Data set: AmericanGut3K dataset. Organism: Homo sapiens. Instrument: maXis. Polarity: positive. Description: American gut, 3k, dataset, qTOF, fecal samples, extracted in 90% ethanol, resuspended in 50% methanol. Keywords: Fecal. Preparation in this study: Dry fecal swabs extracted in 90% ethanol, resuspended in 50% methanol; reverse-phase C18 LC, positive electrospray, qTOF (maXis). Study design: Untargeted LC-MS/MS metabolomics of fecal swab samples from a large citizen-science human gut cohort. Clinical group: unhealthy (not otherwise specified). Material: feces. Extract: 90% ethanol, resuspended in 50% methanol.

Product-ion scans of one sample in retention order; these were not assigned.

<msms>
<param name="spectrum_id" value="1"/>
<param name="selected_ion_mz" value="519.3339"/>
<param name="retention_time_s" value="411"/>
<mz>519.335 517.365 517.309 516.858 509.965 509.344 508.853 508.349 417.241 377.217 323.231 257.190 188.107 177.109 144.078 133.085 117.092 89.062</mz>
<y>100 6 4 5 3 9 4 7 4 4 3 3 3 7 4 6 3 9</y>
</msms>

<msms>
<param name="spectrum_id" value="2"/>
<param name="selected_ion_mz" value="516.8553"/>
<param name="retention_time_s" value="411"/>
<mz>516.859 508.348 506.376 418.258 417.740 417.240 406.247 367.771 276.157 254.140 243.164 188.102 177.114 175.133 134.091 133.084 95.069 89.058</mz>
<y>29 77 18 35 15 28 14 16 15 17 15 42 13 20 15 100 17 58</y>
</msms>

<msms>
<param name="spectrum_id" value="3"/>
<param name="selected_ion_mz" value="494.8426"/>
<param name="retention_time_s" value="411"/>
<mz>494.847 493.319 486.835 486.330 483.872 436.269 435.269 395.729 395.231 375.250 334.195 232.133 221.137 177.114 166.092 133.084 89.058 85.101</mz>
<y>55 37 29 40 24 25 45 27 52 26 25 46 46 34 35 89 100 25</y>
</msms>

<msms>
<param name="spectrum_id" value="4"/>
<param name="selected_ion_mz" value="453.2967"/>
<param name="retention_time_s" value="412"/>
<mz>453.295 443.307 442.806 442.302 362.224 351.203 309.186 254.141 210.118 177.112 166.091 155.099 142.952 134.085 133.084 102.067 89.058 85.099</mz>
<y>100 3 4 4 4 6 3 3 4 6 6 4 3 3 17 4 12 6</y>
</msms>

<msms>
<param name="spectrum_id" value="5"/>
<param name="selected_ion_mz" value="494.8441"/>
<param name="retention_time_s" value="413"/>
<mz>493.311 486.822 486.323 435.275 395.739 395.231 315.298 301.224 276.157 254.133 251.047 232.130 221.133 177.114 166.087 133.083 131.075 89.058</mz>
<y>53 31 42 92 32 53 38 32 33 23 32 46 33 37 23 56 27 100</y>
</msms>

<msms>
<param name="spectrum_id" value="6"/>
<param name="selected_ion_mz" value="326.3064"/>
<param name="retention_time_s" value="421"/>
<mz>326.308 310.306 310.274 309.284 308.302 280.265 271.078 267.229 267.191 179.176 149.133 123.122 97.102 97.063 95.086 91.053 83.085 77.005</mz>
<y>100 4 5 8 12 5 8 6 4 5 13 15 7 6 10 5 9 6</y>
</msms>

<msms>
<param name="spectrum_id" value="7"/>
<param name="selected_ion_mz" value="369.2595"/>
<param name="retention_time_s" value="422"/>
<mz>369.262 367.268 359.282 352.289 324.325 308.301 303.184 287.177 285.204 221.228 148.119 135.126 125.131 123.119 121.066 115.054 109.098 89.058</mz>
<y>100 3 4 3 4 5 4 4 6 4 7 6 6 10 5 5 7 5</y>
</msms>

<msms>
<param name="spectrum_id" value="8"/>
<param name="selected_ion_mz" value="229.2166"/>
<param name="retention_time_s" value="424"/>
<mz>229.218 213.204 212.081 205.017 203.058 193.152 188.113 179.986 159.137 158.098 136.113 135.099 117.094 103.075 97.065 95.084 89.056 85.102</mz>
<y>100 7 5 6 5 4 5 6 6 4 9 5 6 32 7 21 13 10</y>
</msms>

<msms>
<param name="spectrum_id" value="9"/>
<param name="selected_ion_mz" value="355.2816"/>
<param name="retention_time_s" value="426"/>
<mz>355.283 349.311 337.282 332.300 331.304 314.296 313.290 311.213 295.280 241.830 147.085 131.085 128.100 117.074 99.061 95.016 79.025 75.024</mz>
<y>100 1 1 2 18 1 3 1 1 1 1 2 1 4 2 1 1 2</y>
</msms>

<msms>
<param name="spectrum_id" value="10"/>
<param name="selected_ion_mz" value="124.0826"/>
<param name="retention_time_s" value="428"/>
<mz>117.960 115.943 80.049</mz>
<y>76 84 100</y>
</msms>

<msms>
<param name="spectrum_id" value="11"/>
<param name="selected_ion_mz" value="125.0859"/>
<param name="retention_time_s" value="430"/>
<mz>122.584 84.044</mz>
<y>87 100</y>
</msms>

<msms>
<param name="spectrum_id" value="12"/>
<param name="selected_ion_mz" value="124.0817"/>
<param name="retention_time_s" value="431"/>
<mz>107.056 83.060 81.909</mz>
<y>100 85 68</y>
</msms>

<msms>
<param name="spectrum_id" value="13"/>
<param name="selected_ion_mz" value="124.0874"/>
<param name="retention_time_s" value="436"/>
<mz>124.085 83.056</mz>
<y>100 4</y>
</msms>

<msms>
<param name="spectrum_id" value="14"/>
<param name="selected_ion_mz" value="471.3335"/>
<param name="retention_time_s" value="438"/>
<mz>471.328 469.408 469.268 461.991 415.209 371.242 348.265 347.165 309.156 260.928 241.194 185.125 175.150 166.082 164.930 144.083 131.073 107.051</mz>
<y>100 5 9 4 4 7 6 4 4 5 6 13 5 6 5 8 5 8</y>
</msms>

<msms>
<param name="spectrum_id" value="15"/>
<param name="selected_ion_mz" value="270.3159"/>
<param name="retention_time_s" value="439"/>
<mz>256.256 234.031 229.235 228.226 190.095 99.113</mz>
<y>100 70 78 59 93 74</y>
</msms>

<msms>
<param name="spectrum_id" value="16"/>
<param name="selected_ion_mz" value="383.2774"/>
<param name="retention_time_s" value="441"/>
<mz>383.278 381.333 368.353 367.173 351.112 350.375 323.292 213.055 197.041 184.088 179.148 146.155 145.845 143.012</mz>
<y>100 9 5 6 6 4 4 5 4 3 5 3 3 6</y>
</msms>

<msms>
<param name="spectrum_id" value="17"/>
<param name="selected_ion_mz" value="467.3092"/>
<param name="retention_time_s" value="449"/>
<mz>467.310 456.318 451.231 351.200 315.239 283.276 282.715 239.148 219.127 210.118 188.105 177.110 166.090 144.091 133.085 103.070 89.058 85.100</mz>
<y>100 7 3 5 5 3 4 3 3 6 5 7 11 3 4 5 11 3</y>
</msms>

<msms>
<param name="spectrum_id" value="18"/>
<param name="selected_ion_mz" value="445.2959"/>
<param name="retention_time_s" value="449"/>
<mz>445.300 443.337 443.304 330.208 329.183 283.262 210.121 186.124 184.210 177.110 167.072 155.097 146.100 133.089 113.135 89.060 87.048 80.055</mz>
<y>100 10 19 9 7 8 9 9 8 8 9 8 8 19 8 22 7 18</y>
</msms>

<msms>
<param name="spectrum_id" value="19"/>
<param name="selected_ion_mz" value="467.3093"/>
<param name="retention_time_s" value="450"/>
<mz>467.310 465.319 465.227 457.318 456.824 456.324 351.201 254.149 199.075 199.034 188.104 177.107 161.002 144.078 133.086 111.069 89.061 85.102</mz>
<y>100 3 3 4 5 11 6 6 3 3 4 5 3 4 11 3 5 3</y>
</msms>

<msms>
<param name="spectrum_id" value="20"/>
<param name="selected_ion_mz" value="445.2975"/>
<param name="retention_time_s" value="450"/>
<mz>445.298 443.333 442.754 435.739 435.315 429.326 359.259 329.673 221.132 188.111 181.161 155.099 140.051 133.085 127.083 98.983 91.054 89.057</mz>
<y>100 5 6 4 3 3 5 5 3 8 4 5 4 14 4 3 3 5</y>
</msms>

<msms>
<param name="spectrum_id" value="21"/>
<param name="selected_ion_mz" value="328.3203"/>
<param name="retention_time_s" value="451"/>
<mz>328.324 326.308 326.034 311.291 311.263 310.315 287.100 256.029 182.893 162.908 142.122 113.134</mz>
<y>100 8 7 16 11 17 8 8 6 8 7 7</y>
</msms>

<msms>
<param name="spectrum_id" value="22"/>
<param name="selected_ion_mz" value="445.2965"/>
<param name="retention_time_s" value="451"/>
<mz>445.297 443.340 443.295 439.233 430.358 391.204 387.060 350.295 329.196 282.259 275.208 255.267 229.155 188.103 163.146 89.058 86.082 81.069</mz>
<y>100 22 21 6 8 6 5 5 5 5 7 8 5 6 5 11 6 7</y>
</msms>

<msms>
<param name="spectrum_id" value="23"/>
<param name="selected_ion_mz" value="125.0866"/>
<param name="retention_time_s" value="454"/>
<mz>83.059</mz>
<y>100</y>
</msms>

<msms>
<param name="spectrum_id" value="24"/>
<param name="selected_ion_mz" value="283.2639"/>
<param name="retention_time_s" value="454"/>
<mz>283.266 280.965 265.264 262.172 239.148 162.901 133.090 123.118 111.080 101.063</mz>
<y>100 5 7 13 6 5 7 9 5 9</y>
</msms>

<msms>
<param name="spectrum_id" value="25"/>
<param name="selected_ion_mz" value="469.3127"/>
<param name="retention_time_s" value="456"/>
<mz>469.314 467.313 467.271 466.535 466.394 466.131 465.368 453.309 444.214 429.232 427.365 425.037 421.363 420.910 410.786 231.002 82.946</mz>
<y>100 3 1 3 1 1 1 1 1 1 1 1 1 1 2 1 1</y>
</msms>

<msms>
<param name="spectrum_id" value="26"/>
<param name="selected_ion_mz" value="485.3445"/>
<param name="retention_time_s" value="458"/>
<mz>485.347 482.316 466.373 447.292 445.265 437.744 437.522 434.864 428.345 427.330 418.410 275.337 184.890 169.032 166.089 163.142 89.059</mz>
<y>100 3 3 3 2 2 2 2 3 3 2 5 2 2 4 2 3</y>
</msms>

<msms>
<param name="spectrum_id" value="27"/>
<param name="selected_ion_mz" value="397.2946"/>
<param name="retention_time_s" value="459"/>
<mz>397.291 395.223 382.363 379.308 352.141 350.196 349.288 338.116 210.134 141.141 137.132 82.118</mz>
<y>100 5 7 4 6 5 5 4 6 7 5 5</y>
</msms>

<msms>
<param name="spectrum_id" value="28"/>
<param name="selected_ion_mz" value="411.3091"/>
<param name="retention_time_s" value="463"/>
<mz>411.310 409.343 409.288 409.240 409.125 394.370 374.324 351.183 348.374 260.886 252.187 184.072 170.033 164.142 139.041 119.081</mz>
<y>100 8 3 5 3 4 3 8 4 4 3 5 4 4 5 5</y>
</msms>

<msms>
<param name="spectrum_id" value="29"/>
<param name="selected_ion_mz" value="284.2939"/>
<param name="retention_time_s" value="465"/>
<mz>248.251 223.875 219.157 182.153 177.078 171.134 153.123 139.111 135.117 117.046 115.076 97.059 95.088 83.085</mz>
<y>34 40 64 44 36 44 64 62 58 48 78 70 60 100</y>
</msms>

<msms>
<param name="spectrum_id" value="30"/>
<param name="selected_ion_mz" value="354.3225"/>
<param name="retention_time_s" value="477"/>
<mz>349.309 332.308 331.301 313.298 312.284 310.319 295.286 207.186 143.126 131.091 117.073 113.075 111.119 99.062 97.101 95.015 77.000 75.025</mz>
<y>9 22 100 16 8 8 10 10 8 7 15 7 11 8 7 12 11 14</y>
</msms>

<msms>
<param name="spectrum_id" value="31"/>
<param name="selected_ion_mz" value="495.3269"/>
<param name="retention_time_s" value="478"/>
<mz>495.322 484.334 436.371 433.240 362.218 312.299 311.293 310.198 243.149 240.152 221.140 210.037 177.116 168.108 151.152 133.085 89.059 80.967</mz>
<y>100 4 4 4 4 14 50 3 4 4 16 4 6 3 3 23 10 4</y>
</msms>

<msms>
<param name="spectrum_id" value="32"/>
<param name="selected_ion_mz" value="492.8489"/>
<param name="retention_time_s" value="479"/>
<mz>491.332 490.387 478.426 441.280 436.282 403.324 313.309 311.293 310.315 286.037 285.188 267.174 199.096 189.174 150.101 133.085 98.982 87.055</mz>
<y>36 33 25 26 23 24 34 100 21 25 23 21 24 29 21 20 47 24</y>
</msms>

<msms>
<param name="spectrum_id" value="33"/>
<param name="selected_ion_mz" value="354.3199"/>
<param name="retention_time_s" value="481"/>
<mz>354.316 349.310 332.306 331.300 313.291 295.314 163.115 153.168 147.084 145.103 137.102 135.082 132.093 127.089 99.062 95.014 79.022 75.027</mz>
<y>31 14 29 100 17 7 5 11 9 12 5 9 6 6 9 13 6 6</y>
</msms>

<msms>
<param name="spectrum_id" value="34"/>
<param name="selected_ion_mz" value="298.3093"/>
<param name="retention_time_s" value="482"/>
<mz>257.254 256.258 245.230 197.133 187.184 141.125 89.058</mz>
<y>21 100 24 41 26 36 29</y>
</msms>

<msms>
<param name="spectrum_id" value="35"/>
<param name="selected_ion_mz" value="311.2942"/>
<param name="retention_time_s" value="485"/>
<mz>311.297 309.324 309.129 294.131 285.231 270.283 234.048 220.908 214.145 172.201 99.062 85.104</mz>
<y>100 9 8 9 5 7 6 5 6 6 8 11</y>
</msms>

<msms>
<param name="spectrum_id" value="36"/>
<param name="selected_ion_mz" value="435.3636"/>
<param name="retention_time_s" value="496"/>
<mz>433.293 311.290 311.256 281.110 267.173 179.114 120.090 116.997 98.984</mz>
<y>6 7 2 2 8 3 3 11 100</y>
</msms>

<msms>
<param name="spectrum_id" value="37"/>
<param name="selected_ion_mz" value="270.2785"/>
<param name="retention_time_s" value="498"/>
<mz>270.279 85.082</mz>
<y>100 4</y>
</msms>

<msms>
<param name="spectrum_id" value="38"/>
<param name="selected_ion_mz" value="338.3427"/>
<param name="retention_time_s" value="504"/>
<mz>338.345 336.275 334.167 322.325 321.314 305.315 303.306 301.300 298.316 296.299 296.217 272.882 248.242 240.232 235.123 196.128 169.027 83.084</mz>
<y>100 9 6 7 9 5 21 6 5 5 7 7 7 12 6 7 5 14</y>
</msms>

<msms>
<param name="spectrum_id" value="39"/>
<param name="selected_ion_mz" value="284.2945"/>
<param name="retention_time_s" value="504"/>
<mz>284.298 279.906 266.260 244.094 240.271 240.155 228.158 203.887 202.866 163.114 127.151 116.972 111.117 105.066 88.079</mz>
<y>100 6 8 6 9 6 12 5 6 6 11 6 10 7 7</y>
</msms>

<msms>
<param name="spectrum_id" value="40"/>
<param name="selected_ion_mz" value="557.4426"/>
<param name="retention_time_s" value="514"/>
<mz>557.435 555.386 542.498 515.328 500.279 371.163 319.756 267.140 192.899 190.138 177.112 175.134 155.934 124.086 117.089 116.116 87.044 86.061</mz>
<y>100 5 5 5 5 5 8 6 5 6 8 18 7 5 15 5 23 5</y>
</msms>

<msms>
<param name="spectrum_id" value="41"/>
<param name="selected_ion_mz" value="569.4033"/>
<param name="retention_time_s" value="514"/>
<mz>569.406 567.587 567.548 566.384 525.422 451.241 441.279 422.231 378.215 328.314 311.317 284.290 283.284 176.122 152.002 87.044 86.060 81.030</mz>
<y>100 13 6 8 9 8 8 7 6 6 7 6 6 10 9 7 7 12</y>
</msms>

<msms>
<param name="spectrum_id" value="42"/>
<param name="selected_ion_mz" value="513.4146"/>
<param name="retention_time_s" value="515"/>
<mz>513.409 510.522 510.390 510.286 504.325 447.285 425.051 387.719 332.227 209.116 200.122 158.113 131.112 124.094 121.041 118.086 117.089 101.093</mz>
<y>100 5 7 6 5 5 8 7 8 5 9 7 11 6 6 6 7 6</y>
</msms>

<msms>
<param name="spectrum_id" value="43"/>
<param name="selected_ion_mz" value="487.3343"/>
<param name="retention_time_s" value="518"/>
<mz>487.327 485.359 484.366 475.263 432.275 431.272 430.188 399.243 375.215 349.196 323.220 319.141 263.084 252.793 200.111 187.041 173.034 169.045</mz>
<y>100 10 8 8 15 44 8 7 37 9 6 20 17 6 6 8 9 17</y>
</msms>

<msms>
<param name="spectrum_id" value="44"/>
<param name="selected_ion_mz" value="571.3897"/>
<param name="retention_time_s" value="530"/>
<mz>571.386 569.567 568.573 567.579 537.442 521.428 487.327 371.161 288.850 229.050 211.925 195.806 186.126 162.124 117.090 87.043 84.043 81.028</mz>
<y>100 22 38 12 11 10 11 11 14 17 11 14 37 10 27 16 14 18</y>
</msms>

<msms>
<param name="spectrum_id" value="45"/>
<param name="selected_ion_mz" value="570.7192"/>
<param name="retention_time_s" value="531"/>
<mz>570.720 568.568 568.434 567.901 567.408 566.108 526.397 513.862 357.271 312.327 300.301 282.282 250.957 198.122 146.114 127.150 124.036 117.091</mz>
<y>100 23 17 26 15 31 17 16 14 17 23 29 20 16 28 19 17 33</y>
</msms>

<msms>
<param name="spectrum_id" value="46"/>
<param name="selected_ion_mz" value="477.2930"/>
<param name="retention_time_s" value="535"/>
<mz>475.016 458.049 456.775 435.357 421.221 420.816 412.337 366.176 365.179 354.729 309.098 267.161 253.050 233.151 178.167 169.025 116.994 98.984</mz>
<y>8 7 8 20 18 7 11 8 9 11 12 9 22 8 7 9 17 100</y>
</msms>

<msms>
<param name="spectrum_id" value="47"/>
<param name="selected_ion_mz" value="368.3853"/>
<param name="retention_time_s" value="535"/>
<mz>368.389 350.318 349.326 297.288 278.970 266.992 227.145 210.130 201.202 200.168 186.228 175.137 153.086 130.068</mz>
<y>100 7 16 5 4 4 7 6 5 6 6 6 4 5</y>
</msms>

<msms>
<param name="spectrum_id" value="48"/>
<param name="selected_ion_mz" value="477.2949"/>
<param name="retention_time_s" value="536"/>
<mz>475.279 436.376 435.356 435.271 435.002 365.176 309.114 308.111 267.178 267.160 253.041 251.039 223.087 205.120 140.957 122.095 116.993 98.984</mz>
<y>6 16 17 6 10 13 6 6 15 7 6 7 11 6 12 7 28 100</y>
</msms>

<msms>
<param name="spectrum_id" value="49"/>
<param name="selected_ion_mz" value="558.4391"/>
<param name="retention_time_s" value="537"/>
<mz>556.414 556.373 546.377 486.280 383.048 371.187 299.063 233.176 195.142 190.901 174.139 157.104 149.127 124.088 123.082 117.090 87.044 81.032</mz>
<y>9 13 10 10 8 11 8 14 10 11 9 10 10 100 10 21 19 21</y>
</msms>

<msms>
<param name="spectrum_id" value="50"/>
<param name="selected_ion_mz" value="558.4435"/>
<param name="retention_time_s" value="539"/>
<mz>556.379 542.415 379.230 211.128 203.126 186.123 178.925 172.913 162.134 152.040 146.156 135.119 126.065 125.079 125.043 124.086 118.094 99.080</mz>
<y>10 8 14 8 9 8 9 8 8 8 9 8 15 15 8 100 8 12</y>
</msms>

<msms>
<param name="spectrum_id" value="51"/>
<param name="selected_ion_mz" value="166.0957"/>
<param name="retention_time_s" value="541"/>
<mz>166.097 148.087 135.846 124.087 107.968 107.058 85.038 84.046</mz>
<y>100 4 5 80 5 4 4 7</y>
</msms>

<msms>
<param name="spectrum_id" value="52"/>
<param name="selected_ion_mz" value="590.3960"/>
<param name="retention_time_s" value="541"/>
<mz>590.403 588.375 579.861 546.551 504.313 325.216 313.194 310.312 305.870 290.101 281.295 273.182 215.139 186.124 175.135 157.102 120.087 117.090</mz>
<y>100 11 10 6 6 8 8 13 8 8 8 8 6 10 10 6 6 9</y>
</msms>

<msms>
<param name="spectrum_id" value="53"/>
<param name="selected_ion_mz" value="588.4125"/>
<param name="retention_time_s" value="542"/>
<mz>588.419 586.019 563.378 558.021 557.940 556.018 483.842 350.427 302.221 273.197 233.172 219.173 215.148 192.014 157.097 154.087 123.084 117.092</mz>
<y>34 25 23 34 21 23 21 21 21 32 28 21 26 21 20 24 24 100</y>
</msms>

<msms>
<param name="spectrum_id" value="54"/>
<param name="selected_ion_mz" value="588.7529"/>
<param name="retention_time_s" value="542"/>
<mz>586.050 585.394 579.978 475.195 439.301 389.266 310.308 306.212 291.213 273.200 247.830 244.170 204.980 175.130 146.112 117.091 98.982 83.032</mz>
<y>50 61 56 64 55 59 53 49 64 49 50 88 64 100 49 49 79 55</y>
</msms>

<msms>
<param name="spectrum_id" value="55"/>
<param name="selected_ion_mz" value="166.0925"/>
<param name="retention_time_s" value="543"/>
<mz>148.086 125.161 125.086 124.086 84.047</mz>
<y>7 3 11 100 8</y>
</msms>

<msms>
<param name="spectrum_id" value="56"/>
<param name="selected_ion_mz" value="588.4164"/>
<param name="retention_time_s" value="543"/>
<mz>586.052 585.447 558.030 556.921 309.330 277.204 273.189 247.839 213.108 186.129 177.168 175.134 157.107 152.100 151.102 117.091 115.074 81.034</mz>
<y>100 54 83 54 58 51 67 74 48 61 54 59 100 54 77 52 100 46</y>
</msms>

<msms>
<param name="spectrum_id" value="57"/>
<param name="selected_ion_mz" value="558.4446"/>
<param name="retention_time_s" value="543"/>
<mz>556.422 435.354 396.380 349.252 283.265 267.169 259.891 235.151 221.137 177.129 175.136 168.034 133.081 125.083 124.087 115.073 98.982 84.046</mz>
<y>6 8 8 8 7 20 7 7 6 7 18 7 9 18 100 7 6 8</y>
</msms>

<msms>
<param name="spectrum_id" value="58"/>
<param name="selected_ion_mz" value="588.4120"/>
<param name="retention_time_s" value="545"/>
<mz>586.423 586.052 575.382 559.040 555.689 475.202 336.232 325.220 313.210 291.226 290.840 267.179 233.177 213.129 186.121 175.128 158.092 117.089</mz>
<y>48 62 43 49 51 42 56 41 42 53 56 54 83 42 93 41 43 100</y>
</msms>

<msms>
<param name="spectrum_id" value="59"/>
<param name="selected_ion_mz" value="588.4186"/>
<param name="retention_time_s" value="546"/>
<mz>586.037 585.932 558.014 419.123 310.306 303.829 273.189 256.188 247.828 244.161 243.938 215.151 186.128 175.132 157.080 115.074 81.032 77.057</mz>
<y>71 31 27 29 31 28 29 27 29 68 28 54 32 100 30 37 59 26</y>
</msms>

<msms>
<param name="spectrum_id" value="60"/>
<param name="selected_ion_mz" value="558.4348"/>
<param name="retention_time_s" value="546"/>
<mz>556.451 555.888 515.312 373.077 353.062 347.711 311.197 265.214 255.158 220.801 209.033 126.069 125.089 124.087 123.090 116.080 98.988 87.042</mz>
<y>8 9 10 9 8 8 9 9 9 9 8 7 29 100 8 10 14 20</y>
</msms>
